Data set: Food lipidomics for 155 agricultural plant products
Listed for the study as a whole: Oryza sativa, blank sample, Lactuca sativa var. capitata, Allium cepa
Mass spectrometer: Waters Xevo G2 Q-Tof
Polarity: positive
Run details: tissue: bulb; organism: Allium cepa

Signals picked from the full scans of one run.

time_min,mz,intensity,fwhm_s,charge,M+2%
7.01,724.704,3.7e2,3,-,-
7.01,786.599,3.6e2,3,-,-
7.01,715.509,3.3e2,1,-,-
7.01,916.789,2.6e2,1,-,-
7.01,199.169,2.4e2,2,-,-
7.01,715.421,2.7e2,2,-,-
7.02,874.622,2.5e2,2,-,-
7.02,1469.012,2.4e2,1,-,-
7.03,913.764,2.8e2,1,-,-
7.03,1038.839,2.5e2,3,-,-
7.03,617.557,5.9e2,3,1,-
7.03,872.640,5.7e2,4,-,-
7.03,392.293,5.2e2,3,-,-
7.03,724.664,4.5e2,3,-,-
7.04,171.154,2.9e2,2,-,-
7.04,1064.866,8.5e2,2,-,-
7.04,758.565,5.0e2,2,-,-
7.04,1081.888,4.4e2,2,1,-
7.04,199.171,3.3e2,2,-,-
7.04,617.543,7.3e2,2,-,-
7.04,279.159,4.7e2,4,-,-
7.04,207.159,4.7e2,2,-,-
7.04,1088.851,4.1e2,2,-,-
7.04,171.151,3.6e2,2,-,-
7.04,724.640,2.5e2,2,-,-
7.05,279.092,3.7e2,3,-,-
7.05,427.385,3.4e2,2,-,-
7.05,761.596,3.0e2,2,-,-
7.06,690.505,6.5e2,2,1,-
7.06,392.287,5.7e2,3,-,-
7.07,1450.954,3.4e2,2,-,-
7.07,1471.960,3.0e2,2,-,-
7.07,1065.871,5.2e2,5,-,-
7.07,900.750,4.2e2,4,-,-
7.07,712.481,3.0e2,3,-,-
7.08,170.131,8.8e2,3,-,-
7.08,688.483,6.5e2,7,-,-
7.08,844.622,4.4e2,2,-,-
7.08,872.739,3.7e2,2,-,-
7.08,617.566,3.2e2,2,-,-
7.08,392.295,2.6e2,3,-,-
7.08,712.503,2.4e2,2,-,-
7.08,167.035,5.2e2,8,-,-
7.08,761.585,2.6e2,4,-,-
7.09,812.639,4.6e2,4,-,-
7.09,111.086,3.2e2,3,-,-
7.09,190.958,7.8e2,4,-,-
7.09,690.495,7.7e2,1,1,-
7.09,338.340,5.6e2,2,-,-
7.09,853.675,2.5e2,2,-,-
7.09,689.517,2.4e2,2,-,-
7.10,912.765,6.9e2,4,-,-
7.10,812.655,6.3e2,3,1,-
7.10,171.139,3.8e2,4,-,-
7.10,872.707,3.7e2,4,-,-
7.11,129.102,6.7e2,4,-,-
7.11,1468.027,5.4e2,7,1,-
7.11,872.646,3.3e2,5,-,-
7.11,760.575,7.7e2,4,-,-
7.11,1468.006,5.5e2,7,-,-
7.11,207.154,3.7e2,2,-,-
7.12,758.559,3.8e2,4,-,-
7.12,188.958,9.4e2,17,-,-
7.12,392.288,4.2e2,3,-,-
7.12,888.793,2.4e2,2,-,-
7.12,279.155,4.8e2,5,-,-
7.12,758.581,3.0e2,3,-,-
7.12,1088.845,2.9e2,3,-,-
7.13,786.606,3.1e2,3,-,-
7.13,1469.003,2.8e2,6,-,-
7.13,812.679,2.4e2,4,-,-
7.13,874.643,3.1e2,4,-,-
7.13,1449.995,3.0e2,3,-,-
7.14,1090.881,7.4e2,1,-,-
7.14,171.151,3.1e2,2,-,-
7.14,1092.895,2.8e2,2,-,-
7.14,155.105,2.4e2,2,-,-
7.14,784.589,6.6e2,5,1,-
7.14,1065.843,6.6e2,3,-,-
7.14,1108.915,3.9e2,1,1,-
7.14,1066.892,3.5e2,2,-,-
7.14,710.482,3.2e2,3,-,-
7.14,782.567,3.1e2,2,-,-
7.14,912.755,2.6e2,2,-,-
7.15,890.730,5.2e2,2,1,-
7.15,111.090,3.0e2,2,-,-
7.15,1036.845,2.4e2,2,-,-
7.15,888.757,8.1e2,4,-,-
7.15,716.523,3.5e2,5,-,-
7.15,1086.867,3.4e2,3,-,-
7.16,167.037,4.5e2,2,-,-
7.16,1090.873,7.8e2,6,-,-
7.16,782.559,3.6e2,3,-,-
7.16,1107.904,2.9e2,5,-,-
7.16,715.514,2.5e2,3,-,-
7.16,1081.887,9.6e2,4,-,-
7.16,1108.893,4.5e2,2,-,-
7.16,392.296,4.0e2,2,-,-
7.17,889.773,5.2e2,2,-,-
7.17,870.693,3.1e2,1,-,-
7.17,131.105,2.5e2,2,-,-
7.18,1091.872,4.8e2,4,-,-
7.18,139.119,4.7e2,1,-,-
7.18,872.610,3.8e2,2,-,-
7.18,758.574,3.0e2,2,-,-
7.18,671.462,2.9e2,2,-,-
7.18,199.171,2.8e2,3,-,-
7.18,924.750,2.4e2,3,-,-
7.18,693.446,2.4e2,1,-,-
7.18,167.031,4.6e2,2,-,-
7.19,758.583,6.9e2,2,-,-
7.19,1086.848,6.6e2,2,-,-
7.19,872.652,3.0e2,1,-,-
7.19,914.784,2.8e2,2,-,-
7.19,759.567,2.7e2,1,-,-
7.19,688.496,8.4e2,4,-,-
7.19,693.420,4.3e2,2,-,-
7.20,900.761,3.6e2,4,-,-
7.20,1083.909,2.5e2,3,-,-
7.20,890.728,6.0e2,1,-,-
7.20,714.512,4.4e2,2,-,-
7.20,1468.056,4.1e2,3,-,-
7.20,782.574,2.8e2,2,1,-
7.21,889.759,5.5e2,2,-,-
7.21,915.783,2.9e2,2,-,-
7.21,207.158,2.5e2,4,-,-
7.21,188.954,9.3e2,5,-,-
7.21,1064.882,9.2e2,2,-,-
7.21,884.740,6.0e2,4,-,-
7.21,279.159,3.4e2,2,-,-
7.21,1083.867,2.5e2,1,-,-
7.22,1467.999,5.2e2,3,-,-
7.22,338.346,3.3e2,2,-,-
7.22,974.607,5.5e2,2,-,-
7.22,691.502,3.5e2,2,-,-
7.22,153.128,2.8e2,2,-,-
7.22,1087.846,2.7e2,3,-,-
7.22,427.383,2.5e2,5,-,-
7.22,392.287,7.0e2,4,-,-
7.22,1467.022,6.0e2,3,-,-
7.22,914.773,5.0e2,2,-,-
7.22,923.770,2.6e2,3,-,-
7.23,125.105,3.3e2,1,-,-
7.23,111.091,2.8e2,5,-,-
7.23,873.636,2.4e2,1,-,-
7.23,924.753,2.4e2,2,-,-
7.23,971.615,5.7e2,3,-,-
7.23,1466.997,5.1e2,3,-,-
7.23,758.549,4.5e2,2,-,-
7.23,888.773,4.4e2,4,1,-
7.23,1065.837,4.3e2,2,-,-
7.23,1471.952,3.3e2,3,-,-
7.24,972.595,9.5e2,2,-,-
7.24,689.485,4.3e2,2,-,-
7.24,167.035,4.2e2,6,-,-
7.24,693.447,4.0e2,1,-,-
7.24,759.576,4.2e2,2,-,-
7.24,924.782,2.8e2,2,-,-
7.24,974.637,2.7e2,3,-,-
7.25,171.147,3.9e2,3,-,-
7.25,974.587,2.5e2,4,-,-
7.25,338.339,4.9e2,5,-,-
7.25,915.781,4.3e2,3,-,-
7.25,758.580,3.6e2,3,1,-
7.25,1449.987,2.7e2,7,-,-
7.26,1091.861,7.1e2,1,-,-
7.26,129.101,4.4e2,5,-,-
7.26,914.796,4.1e2,3,-,-
7.26,1066.858,2.4e2,2,-,-
7.26,760.592,3.2e2,2,-,-
7.27,785.611,3.6e2,1,-,-
7.27,983.288,6.6e2,3,1,-
7.27,118.085,4.6e2,2,-,-
7.27,900.746,4.3e2,1,-,-
7.27,392.291,3.9e2,3,-,-
7.28,690.498,6.4e2,2,-,-
7.28,279.165,5.5e2,3,-,-
7.28,782.564,3.5e2,5,-,-
7.28,241.208,3.3e2,3,-,-
7.28,1468.995,2.9e2,2,-,-
7.28,1467.022,9.0e2,1,-,-
7.28,758.562,4.1e2,3,-,-
7.28,714.483,3.5e2,2,-,-
7.28,712.480,2.8e2,2,-,-
7.29,338.346,5.3e2,3,-,-
7.29,1148.919,2.8e2,3,-,-
7.29,882.749,3.4e2,1,-,-
7.29,984.259,3.4e2,1,1,-
7.29,129.106,3.3e2,2,-,-
7.29,241.202,3.3e2,5,2,-
7.29,171.151,2.4e2,2,-,-
7.29,784.571,5.0e2,4,-,-
7.29,786.603,3.3e2,2,-,-
7.29,167.040,3.3e2,2,-,-
7.29,1109.881,3.1e2,2,-,-
7.30,1112.862,8.5e2,4,1,-
7.30,688.492,8.2e2,8,-,-
7.30,760.603,4.2e2,1,-,-
7.30,118.080,3.6e2,3,-,-
7.30,716.520,3.0e2,1,-,-
7.30,693.445,4.2e2,4,-,-
7.30,1109.930,3.9e2,1,-,-
7.30,1113.832,3.1e2,3,1,-
7.30,427.373,3.1e2,5,-,-
7.30,1081.868,2.9e2,2,-,-
7.30,752.666,2.9e2,3,-,-
7.30,209.085,2.9e2,3,-,-
7.31,872.668,4.2e2,1,-,-
7.31,687.632,4.6e2,3,-,-
7.31,1466.995,4.5e2,4,-,-
7.32,710.475,3.5e2,5,-,-
7.32,207.159,3.4e2,2,-,-
7.32,419.314,2.7e2,2,-,-
7.32,1109.920,6.8e2,1,-,-
7.32,342.264,3.1e2,3,-,-
7.32,874.651,3.1e2,2,-,-
7.32,125.104,2.8e2,2,-,-
7.32,183.148,2.6e2,4,-,-
7.32,725.687,6.2e2,2,-,-
7.32,169.130,4.3e2,3,-,-
7.32,1093.889,4.1e2,3,-,-
7.33,338.341,6.7e2,3,-,-
7.33,167.033,5.2e2,3,-,-
7.33,190.959,6.6e2,2,-,-
7.33,712.486,5.7e2,2,-,-
7.34,188.960,6.3e2,2,-,-
7.34,760.575,4.9e2,3,-,-
7.34,427.379,3.4e2,3,-,-
7.34,758.577,3.0e2,3,-,-
7.34,752.678,2.8e2,2,-,-
7.35,1112.852,7.0e2,1,-,-
7.35,784.593,3.9e2,2,-,-
7.35,689.493,2.9e2,5,-,-
7.35,392.289,5.2e2,2,-,-
7.35,1078.860,4.6e2,2,-,-
7.35,1114.886,2.6e2,4,-,-
7.35,1473.983,2.4e2,2,-,-
7.35,1079.878,2.5e2,3,-,-
7.36,1078.905,2.5e2,4,-,-
7.36,171.145,3.9e2,2,-,-
7.36,139.120,2.6e2,3,-,-
7.36,1468.032,2.4e2,2,-,-
7.37,1091.920,2.5e2,2,-,-
7.37,914.799,7.8e2,2,-,-
7.37,916.782,4.3e2,2,-,-
7.38,920.322,7.5e2,2,-,-
7.38,915.790,4.4e2,4,-,-
7.38,1107.903,3.0e2,2,-,-
7.38,1470.047,2.6e2,2,-,-
7.38,761.583,4.4e2,2,-,-
7.38,199.169,2.8e2,3,-,-
7.38,169.128,2.5e2,1,-,-
7.39,921.308,7.3e2,3,1,-
7.39,1091.863,5.0e2,2,-,-
7.39,111.090,3.2e2,2,-,-
7.39,167.028,6.0e2,2,-,-
7.39,872.642,4.2e2,3,-,-
7.40,1092.897,9.1e2,4,1,-
7.40,934.755,8.6e2,1,-,-
7.40,279.157,5.7e2,3,-,-
7.40,897.690,5.7e2,2,-,-
7.40,924.309,2.4e2,1,-,-
7.40,920.309,6.6e2,2,-,-
7.40,1467.004,3.5e2,3,-,-
7.40,716.522,2.5e2,2,-,-
7.41,1115.884,5.4e2,2,-,-
7.41,784.568,4.9e2,2,-,-
7.41,715.506,3.5e2,3,-,-
7.41,689.511,3.2e2,3,-,-
7.41,1008.805,2.4e2,3,-,-
7.41,1112.893,4.2e2,2,-,-
7.41,1022.854,3.7e2,2,-,-
7.41,708.727,2.6e2,1,-,-
7.41,118.088,2.5e2,2,-,-
7.41,1093.926,2.4e2,2,-,-
7.41,188.958,8.7e2,6,-,-
7.41,1068.887,3.7e2,1,-,-
7.41,1110.898,3.5e2,2,-,-
7.41,1469.026,2.9e2,2,-,-
7.41,782.573,2.9e2,3,-,-
7.42,1091.878,5.5e2,1,-,-
7.42,1083.915,5.0e2,2,-,-
7.42,872.625,4.0e2,4,-,-
7.42,907.743,2.4e2,4,-,-
7.42,922.318,3.3e2,1,-,-
7.42,1467.039,2.8e2,2,-,-
7.42,750.713,2.5e2,2,-,-
7.43,894.758,8.7e2,5,-,-
7.43,894.719,8.2e2,6,-,-
7.43,129.101,6.2e2,2,-,-
7.43,118.085,4.0e2,3,-,-
7.43,207.156,3.1e2,3,-,-
7.43,158.151,3.0e2,1,-,-
7.43,874.642,2.6e2,2,-,-
7.43,536.438,2.6e2,4,-,-
7.43,689.487,3.2e2,2,-,-
7.44,171.148,5.3e2,2,-,-
7.44,1108.878,3.2e2,2,-,-
7.44,1469.042,3.2e2,2,-,-
7.44,913.662,2.7e2,3,1,-
7.44,170.129,9.5e2,3,-,-
7.44,897.702,4.6e2,2,1,-
7.44,906.749,2.6e2,3,-,-
7.45,920.779,3.3e2,2,-,-
7.45,890.779,5.0e2,1,-,-
7.45,1008.820,3.8e2,2,-,-
7.45,199.173,2.7e2,1,-,-
7.45,1067.893,5.8e2,3,-,-
7.46,392.288,8.7e2,2,-,-
7.46,690.503,4.8e2,2,-,-
7.47,854.713,5.9e2,5,-,-
7.47,671.464,4.7e2,3,-,-
7.47,1466.981,2.4e2,3,-,-
7.48,1067.862,5.3e2,3,-,-
7.48,710.485,3.3e2,3,-,-
7.48,758.563,3.3e2,3,-,-
7.48,872.640,3.3e2,1,-,-
7.49,131.109,3.8e2,2,-,-
7.49,761.574,2.5e2,2,-,-
7.49,169.133,3.2e2,2,-,-
7.50,190.962,6.1e2,2,-,-
7.50,427.382,4.3e2,2,-,-
7.50,921.795,3.1e2,2,-,-
7.50,149.933,9.7e2,2,-,-
7.50,1116.893,7.4e2,2,-,-
7.50,241.204,3.8e2,2,-,-
7.50,782.568,3.0e2,3,-,-
7.51,199.172,2.7e2,1,-,-
7.51,1130.849,3.2e2,2,1,47
7.51,1469.037,3.0e2,4,-,-
7.51,1119.934,2.7e2,2,-,-
7.52,766.690,6.9e2,4,-,-
7.52,843.731,4.2e2,3,-,-
7.52,1468.007,3.7e2,3,-,-
7.52,167.040,2.8e2,3,-,-
7.52,1152.957,2.5e2,2,-,-
7.52,1118.902,7.7e2,2,-,-
7.52,1198.801,4.4e2,2,-,-
7.52,129.104,3.2e2,1,-,-
7.53,139.049,3.2e2,2,-,-
7.53,1105.883,2.3e2,2,-,-
7.53,392.293,2.3e2,3,-,-
7.53,917.786,7.0e2,3,1,-
7.53,392.279,5.1e2,5,-,-
7.53,758.569,4.0e2,3,-,-
7.53,1123.930,3.6e2,5,-,-
7.53,710.458,2.9e2,2,-,-
7.54,111.092,3.5e2,3,-,-
7.55,118.088,4.5e2,5,-,-
7.55,714.516,3.4e2,9,-,-
7.55,427.377,2.4e2,4,-,-
7.55,1152.941,2.4e2,5,1,-
7.56,1151.955,7.3e2,3,-,-
7.56,767.683,3.6e2,3,-,-
7.56,397.377,3.2e2,3,-,-
7.56,614.533,2.5e2,2,-,-
7.56,872.648,4.2e2,1,-,-
7.56,171.151,4.1e2,2,-,-
7.57,1150.953,4.8e2,2,-,-
7.57,688.627,3.9e2,3,-,-
7.57,129.106,3.8e2,3,-,-
7.57,691.518,2.7e2,2,-,-
7.57,1151.972,7.1e2,2,-,-
7.57,785.576,5.0e2,1,-,-
7.57,890.770,2.9e2,3,-,-
7.57,872.611,2.9e2,2,-,-
7.57,1469.002,2.8e2,2,1,-
7.57,1095.912,5.9e2,3,-,-
7.57,671.615,5.5e2,3,-,-
7.58,188.961,9.5e2,6,-,-
7.58,882.742,3.1e2,2,1,-
7.58,760.580,5.8e2,9,-,-
7.58,1116.856,5.1e2,1,-,-
7.58,338.342,4.6e2,4,-,-
7.58,209.080,3.8e2,3,-,-
7.58,1151.942,3.3e2,2,-,-
7.58,130.052,2.9e2,2,-,-
7.59,870.714,5.9e2,2,-,-
7.59,712.498,5.3e2,5,-,-
7.59,767.691,3.6e2,2,-,-
7.59,917.801,3.1e2,3,-,-
7.59,139.042,2.5e2,2,-,-
7.59,1094.893,9.3e2,1,-,-
7.59,690.502,5.0e2,6,-,-
7.59,671.599,4.6e2,3,-,-
7.60,688.492,5.7e2,3,-,-
7.60,241.204,3.4e2,4,-,-
7.60,1118.884,2.6e2,2,-,-
7.60,909.773,7.2e2,2,1,32
7.60,784.582,3.7e2,3,-,-
7.60,171.157,2.4e2,1,-,-
7.61,893.737,3.7e2,1,-,-
7.61,279.162,3.4e2,10,-,-
7.61,575.507,2.8e2,2,-,-
7.61,755.693,2.4e2,4,-,-
7.61,167.035,4.5e2,3,-,-
7.61,910.790,3.6e2,2,-,-
7.61,419.303,2.4e2,1,-,-
7.62,129.104,4.1e2,2,-,-
7.62,881.754,3.6e2,4,-,-
